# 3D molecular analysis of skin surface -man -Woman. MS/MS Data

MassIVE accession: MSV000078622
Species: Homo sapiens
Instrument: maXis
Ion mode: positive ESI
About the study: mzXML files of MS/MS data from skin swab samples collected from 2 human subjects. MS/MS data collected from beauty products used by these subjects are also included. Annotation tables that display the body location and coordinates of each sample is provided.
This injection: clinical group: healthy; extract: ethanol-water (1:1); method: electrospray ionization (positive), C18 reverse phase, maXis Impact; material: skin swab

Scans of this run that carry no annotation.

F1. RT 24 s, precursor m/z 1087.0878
++++ (above 60% of base peak): 922.0081. +++ (25-60%): 121.0795 166.0806 167.9944 233.1085 238.1432 268.7953 412.9292 453.9471 513.1871 521.0803 565.9673 580.7308 605.8358 677.9752 779.1617 790.0046 872.0181 918.0044 923.0369. ++ (5-25%): 728.6692 816.0887.

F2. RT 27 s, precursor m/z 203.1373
++++ (above 60% of base peak): 124.8580 132.1081 146.0796 163.0171 167.1083 168.1442 170.1398 184.1286 185.1238 185.9859 187.1495 188.1200 195.0536 201.0785. +++ (25-60%): 115.9641 122.9262 157.1300 158.9590 185.0805.

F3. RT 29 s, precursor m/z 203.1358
++++ (above 60% of base peak): 129.1079 145.1189 145.9256 148.9027 155.8104 158.1219 186.0863 186.9561 187.0949 187.1467 187.9507 201.0723 203.1375.

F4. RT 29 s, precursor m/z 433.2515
++++ (above 60% of base peak): 228.1183. +++ (25-60%): 97.0368 218.1155 229.1347 230.1552 267.1631 292.0232 303.0981 303.1363 318.0422 334.0112 346.8708 347.1600 360.1470. ++ (5-25%): 109.0904 147.0795 192.0769 229.1117 269.1446 282.0026 328.9852 342.0540.

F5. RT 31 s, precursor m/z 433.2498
++++ (above 60% of base peak): 228.1201. +++ (25-60%): 423.4213. ++ (5-25%): 98.8687 120.0764 126.1556 149.0411 164.9156 176.1023 203.1297 208.9489 231.1648 259.0633 264.9846 267.1598 297.1264 303.0773 331.1220 345.0494 367.1377 397.6561 431.2093 431.2548.

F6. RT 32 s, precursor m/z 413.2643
++++ (above 60% of base peak): 193.0271 413.2663. +++ (25-60%): 155.8876 179.1689 207.1091 209.1132 213.0573 228.1199 230.1101 233.0814 237.0690 277.0515 282.1566 283.1303 301.1369 323.0561 355.1938 370.2834 371.0037 385.4366 388.1649 396.2013.

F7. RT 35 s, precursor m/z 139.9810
++++ (above 60% of base peak): 102.0887 113.0611 113.9411 120.9854 121.9726 138.0924. +++ (25-60%): 116.9693 123.0807 139.9842. ++ (5-25%): 121.0405.

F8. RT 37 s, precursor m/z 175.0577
++++ (above 60% of base peak): 159.0811. +++ (25-60%): 93.0668 100.9976 116.9756 132.0347 142.0139 155.9122 158.1193 158.9563 166.9975. ++ (5-25%): 115.0356 130.9985 157.1148.

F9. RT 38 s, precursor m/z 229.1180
++++ (above 60% of base peak): 229.1170. ++ (5-25%): 115.9575 116.0706 118.0822 128.9457 138.0922 154.9815 155.1104 164.9845 167.0565 177.1628 182.9984 183.1167 184.1109 188.1115 191.0326 192.9852 203.0415 210.0578 211.0397 211.1120 227.0795.

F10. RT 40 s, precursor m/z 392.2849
++++ (above 60% of base peak): 149.0226. +++ (25-60%): 146.0586 167.0341. ++ (5-25%): 132.0644 163.0171 178.9768 205.0943 229.1265 242.1153 279.1622 309.1568 331.1652 347.1559 355.1856. + (below 5%): 134.9505.

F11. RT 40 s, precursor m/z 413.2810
++++ (above 60% of base peak): 146.0577 176.9854 183.0954 212.0007 226.2046 234.2248 271.1397 287.2908 294.1455 312.8879 317.7615 321.0339 323.9897 355.1144 395.1039 397.2827. +++ (25-60%): 215.0632 227.1035 241.1006 244.8763 317.0488. ++ (5-25%): 338.0276.

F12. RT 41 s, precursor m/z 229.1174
++++ (above 60% of base peak): 229.1138. +++ (25-60%): 118.0522 118.0868 126.0907 139.0716 144.0896 149.1309 159.0416 167.0643 171.9669 183.1127 185.9829 192.0739 202.0841 210.1155 227.0893. ++ (5-25%): 88.9674 137.1326 152.9762 156.1334 160.9852 195.1367.

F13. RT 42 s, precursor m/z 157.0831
++++ (above 60% of base peak): 157.0851. +++ (25-60%): 109.0238 136.9276 155.0311 155.1550. ++ (5-25%): 106.9884 137.0324 137.0953 138.9753 141.0879 141.9545 155.0707.

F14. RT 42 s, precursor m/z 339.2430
++++ (above 60% of base peak): 249.9791. +++ (25-60%): 165.9855 188.0705 204.1206 214.0108 245.0101 337.1901. ++ (5-25%): 110.0653 246.9611 271.0479 277.1635 295.1743 313.0780 336.1895 337.0963. + (below 5%): 204.0439 326.3836 331.0782.

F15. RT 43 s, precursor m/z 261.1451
++++ (above 60% of base peak): 132.0972 133.1048 159.0942. +++ (25-60%): 130.0456 130.9999 165.0074 165.1276 169.9760 190.1231 197.1240 198.1147 203.0358 208.1439 221.0437 223.0477 241.0356 244.0297 244.1168 244.9945 245.0163 245.1160 259.0789.

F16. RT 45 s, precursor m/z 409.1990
++++ (above 60% of base peak): 205.0896. +++ (25-60%): 182.9501 183.0901 206.0990 208.8712 230.1158 320.9948 324.2300 328.9995 343.1811 345.0677 356.2632 364.9824 381.2160. ++ (5-25%): 261.0981 319.9011.

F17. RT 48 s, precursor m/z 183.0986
++++ (above 60% of base peak): 183.0981. +++ (25-60%): 141.9576. ++ (5-25%): 97.9708 101.9901 110.9441 112.0054 113.9613 126.0505 127.9773 138.0385 139.0810 139.9885 142.9595 159.9723 161.9719 165.0910 166.1729 170.0618 171.0130 176.9617 181.0518 181.1642.

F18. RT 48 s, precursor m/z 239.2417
++++ (above 60% of base peak): 91.0521 112.0285 149.0192 166.9280 167.0824 203.0899 207.0486 222.0126 223.1677 224.1171 237.0755 237.2274. +++ (25-60%): 163.0779 183.0739 188.1580 222.2350.

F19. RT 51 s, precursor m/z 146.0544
++++ (above 60% of base peak): 146.0569. +++ (25-60%): 92.0633 100.0358 107.0317 110.9714 118.0631 118.9427 120.1483 120.8824 126.9504 130.0103 143.0642 144.0921. ++ (5-25%): 130.0866 144.0682.

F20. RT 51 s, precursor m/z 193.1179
++++ (above 60% of base peak): 112.0264 174.9894. +++ (25-60%): 126.9190 128.9880 132.1125 134.9968 135.0984 137.1094 144.9582 154.9717 161.9564 167.9767 190.9832. ++ (5-25%): 150.0682 168.1053.

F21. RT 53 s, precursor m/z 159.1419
++++ (above 60% of base peak): 113.9665 116.1076 131.0031 132.0807 139.9603 141.9585 142.0604. +++ (25-60%): 94.0254 128.9496 129.0717 135.9490 140.0663 143.1071 144.0778 146.9612 157.0500 157.0804. ++ (5-25%): 118.0609.

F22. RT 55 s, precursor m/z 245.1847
++++ (above 60% of base peak): 183.0979 193.0267 195.1089 203.0336 235.1029. +++ (25-60%): 151.0093 163.0067 167.0771 171.9826 174.1138 177.1258 195.2257 202.0106 209.1445 222.9892 225.2209 226.1148 227.1605 229.1235 230.1188 243.0763 243.1283.

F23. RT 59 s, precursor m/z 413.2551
++++ (above 60% of base peak): 125.0915 127.9615 157.0774 183.0928 184.0987 195.0062 251.1071 254.1027 304.1175 318.0633 320.0648 323.0341 334.1492 347.1857 355.9252 366.3791 394.2659 411.1999 411.3411 411.3936. +++ (25-60%): 254.0773 388.2859.

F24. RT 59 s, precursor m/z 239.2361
++++ (above 60% of base peak): 105.0682 157.0874 161.9792 164.9820 170.9714 179.0036 179.1367 180.1370 193.1872 197.0376 219.0894 221.1002 223.1171 237.1092 237.2231. +++ (25-60%): 130.9985 133.0797 152.9689 183.1063 211.2539 224.0844.

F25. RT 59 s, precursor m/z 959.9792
++++ (above 60% of base peak): 398.0648 711.0157 714.9696 957.9855. +++ (25-60%): 489.0233 511.4525 552.1509 591.4316 594.9314 596.9088 668.8230 754.9363 757.2402 782.4425 802.0095 836.4545 850.5120 853.0096 893.9464 922.0002 957.9265 958.0087.

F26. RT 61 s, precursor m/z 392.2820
++++ (above 60% of base peak): 149.0205. +++ (25-60%): 110.8520 150.0229 253.1930 254.0678 279.1496 301.9591 309.1606 311.1549 314.1921 333.1495 333.2077 341.2666 349.1577. ++ (5-25%): 167.0592 330.1702 347.1375 350.1588 352.1897 353.1932 358.2043 372.1772.

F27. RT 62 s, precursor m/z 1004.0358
++++ (above 60% of base peak): 944.0085. +++ (25-60%): 503.3337 632.4925 729.9857 834.1537. ++ (5-25%): 562.8983 634.9274 735.9073 754.5536 770.4969 833.1194 841.0485 885.5876 896.5012 922.0003 944.9629 946.0059 949.2240 992.2122 1000.3537. + (below 5%): 820.0389.

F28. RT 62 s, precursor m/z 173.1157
++++ (above 60% of base peak): 171.0625. +++ (25-60%): 110.0926 115.0378 125.0603 145.9592 154.9693 155.1094 157.9617 158.1143. ++ (5-25%): 136.9556 148.0974.

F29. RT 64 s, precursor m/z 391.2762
++++ (above 60% of base peak): 149.0248. +++ (25-60%): 167.0338 183.1063 199.0486 207.0401 209.1100 259.0408 272.0452 288.0269 296.9995 325.7801 346.1186 374.9546 376.1077. ++ (5-25%): 114.1302 135.0708 150.0244 156.0315 311.1584 353.1895 373.2492. + (below 5%): 232.8199.

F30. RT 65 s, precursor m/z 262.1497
++++ (above 60% of base peak): 114.0494 138.0338 176.0125 183.1413 198.1090 217.9890 223.1261 242.1743 243.0423 244.1202 246.1019 262.1474. +++ (25-60%): 131.0008 132.0988. ++ (5-25%): 228.0945 260.1664.

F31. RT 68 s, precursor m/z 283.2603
++++ (above 60% of base peak): 120.0807 123.1138 146.9709 149.0946 155.0808 166.9641 171.1198 177.9799 185.1182 199.1553 201.1856 215.9866 237.1583 237.2165 243.2410 246.9895. +++ (25-60%): 263.2315 281.1308.

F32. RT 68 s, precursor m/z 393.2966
++++ (above 60% of base peak): 149.0224. +++ (25-60%): 167.0370 230.9015 303.1386 309.1851. ++ (5-25%): 151.0280 168.0305 170.9012 172.9864 222.2707 238.1186 279.1594 280.1606 299.0782 300.0772 311.1690 332.9462 391.1266 391.2822. + (below 5%): 236.0317.

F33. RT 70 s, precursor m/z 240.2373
++++ (above 60% of base peak): 181.0825 194.1206. +++ (25-60%): 107.0812 112.0306 123.0232 131.0008 147.0408 149.0411 149.0605 150.8079 159.0642 163.1516 181.0598 183.1035 190.9887 194.9839 196.9761 198.9812 206.9140 221.1505. ++ (5-25%): 179.0594 208.0493.

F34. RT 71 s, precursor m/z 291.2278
++++ (above 60% of base peak): 160.1328 291.2309. +++ (25-60%): 116.1033 119.0469 125.0937 125.9991 128.0065 138.1601 142.1182 161.1342 184.0095 192.9797 203.0444 217.1522 228.9759 229.1171 249.0800 258.1349 273.2248 273.2610 288.2801 289.2068.

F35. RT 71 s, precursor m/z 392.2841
++++ (above 60% of base peak): 149.0231. +++ (25-60%): 121.0302 195.0923 280.1637 304.0653. ++ (5-25%): 150.0247 152.9983 167.0308 168.0304 231.0496 283.2570 321.2087 351.1948 352.1972.

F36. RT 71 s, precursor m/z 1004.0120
++++ (above 60% of base peak): 943.9968 945.0001. +++ (25-60%): 206.0703 278.8993 302.1457 551.1083 589.8062 669.1161 721.5620 797.3715 805.9368 812.6915 836.1319 937.0542 938.9377 944.3794 950.2969. ++ (5-25%): 378.7484 658.7418 779.9334 826.0051 870.1258.

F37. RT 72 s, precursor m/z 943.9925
++++ (above 60% of base peak): 943.9910. +++ (25-60%): 115.0356 182.0895 489.5425 623.9668 722.4871 775.3766. ++ (5-25%): 168.9319 197.0738 406.0740 512.7403 584.8477 619.2032 642.6786 648.8945 657.0060 708.3854 777.6283 815.9059 882.7878 883.9649. + (below 5%): 478.8546.

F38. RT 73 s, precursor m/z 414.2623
++++ (above 60% of base peak): 254.8804 324.2405 325.0725 325.1443 339.0382 361.8520 372.2115 376.9996 380.1517 414.2673. +++ (25-60%): 132.9671 256.8797 310.8669 323.1055 328.2235 372.2422 380.1168 407.2620.

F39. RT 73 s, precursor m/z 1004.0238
++++ (above 60% of base peak): 943.9848. +++ (25-60%): 156.0763 944.9900. ++ (5-25%): 168.1259 187.0376 237.1184 390.9140 483.8481 580.7737 589.8645 689.9985 704.0964 725.4972 730.7871 819.9705 868.6591 897.2521 914.0464 922.0228 945.8973 945.9707 968.1173.

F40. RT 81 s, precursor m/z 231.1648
++++ (above 60% of base peak): 229.2160. +++ (25-60%): 87.9341 104.0404 116.0111 129.9890 142.9618 151.0377 157.9916 158.9613 175.9939 176.1445 178.1235 180.9982 186.9913 190.9557 195.1256 196.0665 213.0889 213.8711 229.0693 229.1024. ++ (5-25%): 115.9939.

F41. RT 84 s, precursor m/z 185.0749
++++ (above 60% of base peak): 97.9663 183.0976. +++ (25-60%): 95.0821 113.0546 115.9660 125.0588 130.9688 141.9584 143.9367 155.0980 157.8991 157.9916 165.0910 167.1080 169.1131 182.9796 183.0685. ++ (5-25%): 129.9368 159.9641.

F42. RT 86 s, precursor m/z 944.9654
++++ (above 60% of base peak): 500.4929 588.8397 637.8589 641.0397 681.0767 727.5458 838.9827 887.8033. +++ (25-60%): 149.0215 286.9063 391.8744 399.2249 672.6057 692.4048 748.8071 760.7927 763.1056 854.1312 923.6620 939.5167. ++ (5-25%): 514.4360 943.0767.

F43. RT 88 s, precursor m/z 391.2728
++++ (above 60% of base peak): 149.0264. +++ (25-60%): 167.0359 261.9283 284.0648 311.1582 329.1725 352.1945 357.9178. ++ (5-25%): 136.9136 148.9997 188.9121 205.1969 262.0830 267.8854 280.1603 299.0883 331.2122 350.1735 391.2679.

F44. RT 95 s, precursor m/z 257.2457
++++ (above 60% of base peak): 163.1515 210.1299 257.2432. +++ (25-60%): 100.9815 123.1070 167.1430 189.1283 196.0942 211.9109 223.0962 223.1259 237.2224 239.2253 255.1187 255.1537. ++ (5-25%): 129.0376 255.2936.

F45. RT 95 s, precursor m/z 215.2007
++++ (above 60% of base peak): 92.0957 98.9695 138.1015 146.9949 153.0500 155.0658 172.9705 194.0262 197.1156 199.1130 213.1614 215.2032. +++ (25-60%): 171.9799. ++ (5-25%): 213.1324.

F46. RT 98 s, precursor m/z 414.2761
++++ (above 60% of base peak): 241.1127 301.1429 374.0796 398.2310 408.1860 411.3445. +++ (25-60%): 169.0146 238.9604 243.1226 290.8300 321.1762 323.2197 353.0542 373.1640. ++ (5-25%): 260.1660 371.1828 408.9181.

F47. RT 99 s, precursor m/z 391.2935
++++ (above 60% of base peak): 149.0212. ++ (5-25%): 124.0162 147.1154 150.0363 220.0357 238.9604 240.9397 279.1602 315.0282 331.2554 334.9824 347.1889 350.0204 372.1689 374.2143.

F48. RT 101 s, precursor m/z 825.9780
++++ (above 60% of base peak): 245.8985 825.9722. +++ (25-60%): 156.0486 207.0310 228.9334 245.0036 250.9111 262.9146 266.8924 299.9283 309.0584 333.9121 336.8900 341.0232 362.8213 369.9221 383.8271 433.9527 449.9164 450.2600 523.9542 687.0204.

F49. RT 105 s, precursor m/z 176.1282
++++ (above 60% of base peak): 176.1266. +++ (25-60%): 128.9879 130.0956 130.1160 142.0612 148.0052 156.0985 158.0040 160.0496 174.0901 174.1794. ++ (5-25%): 156.1358 158.0892 158.9587.

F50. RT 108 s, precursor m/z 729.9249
++++ (above 60% of base peak): 129.9345 281.8736 306.0118 335.6606 337.1060 345.8662 353.8703 393.8864 396.9139 471.7971 516.1756 550.8466 668.0765 690.9865 693.9508. +++ (25-60%): 346.8666 363.7170 365.9790 450.0200 466.9333 579.5940. ++ (5-25%): 610.9749.

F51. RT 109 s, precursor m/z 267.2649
++++ (above 60% of base peak): 207.0972 267.2636. +++ (25-60%): 97.9682 120.0802 128.9811 131.0001 135.1193 149.0969 152.9614 157.1172 177.0066 180.1930 191.7926 192.0987 198.8856 207.0371 219.0097 227.0045 232.8865 249.2088 265.1370 265.2128.

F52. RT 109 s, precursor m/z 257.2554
++++ (above 60% of base peak): 98.9537 99.0409 113.0567 119.0165 125.9834 153.1288 174.9920 193.1954 195.9466 239.1360. +++ (25-60%): 197.1855 223.0486 255.1474 255.2650.

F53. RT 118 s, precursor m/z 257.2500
++++ (above 60% of base peak): 257.2480. +++ (25-60%): 110.1009 130.9689 139.0388 193.1291 197.0766 216.9809 225.0984 230.0101 237.2198 240.2361 248.0383 255.2329. ++ (5-25%): 115.0740 127.1231 155.0708 195.1034 255.1570.

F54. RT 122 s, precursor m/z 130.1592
++++ (above 60% of base peak): 130.1567. +++ (25-60%): 90.5021. ++ (5-25%): 89.4656.

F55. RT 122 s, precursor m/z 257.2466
++++ (above 60% of base peak): 257.2470. +++ (25-60%): 76.9560 97.1014 133.0315 149.0070 175.1053 181.1616 223.0517 237.1460 237.2072 238.0602 238.2291 255.0712 255.2333 255.2747. ++ (5-25%): 144.1757 241.0018 241.0451.

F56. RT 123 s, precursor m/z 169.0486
++++ (above 60% of base peak): 130.0208 146.0578 148.0441 151.0989 169.0499. +++ (25-60%): 110.9714 121.0816 126.9482 127.0356 135.0778 139.0740 148.9463 148.9657 153.9995 167.1081. ++ (5-25%): 126.1265 141.0526 142.9809 151.1894.

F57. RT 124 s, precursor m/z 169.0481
++++ (above 60% of base peak): 111.0070 121.0312. +++ (25-60%): 125.0759 126.0237 140.0073 141.0549 150.9667 151.0743 167.0257 169.0513.

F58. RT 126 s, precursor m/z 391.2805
++++ (above 60% of base peak): 149.0211. +++ (25-60%): 102.9450 150.0291 167.0379 168.1464 201.0442 212.0876 231.0979 253.0819 279.1617 284.0714 304.9682 330.0071 344.1400 347.9720 351.0976 364.0016 375.0736 389.1880. ++ (5-25%): 149.0434 280.1536 376.8565.

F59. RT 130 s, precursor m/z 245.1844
++++ (above 60% of base peak): 245.1843. +++ (25-60%): 109.0965 110.0340 116.9604 132.0323 146.9755 189.1392 199.0241 199.0607 207.1057 211.1350 217.2401 221.0289 225.0863 227.0913 227.2323 229.1143 229.2168 230.2122 243.1100 243.1537. ++ (5-25%): 123.0805.

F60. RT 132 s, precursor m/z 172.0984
++++ (above 60% of base peak): 102.0442 124.0406 128.9833 130.0388 139.0832 142.0398 145.0467 147.9858. +++ (25-60%): 103.0702 110.9755 156.1357.
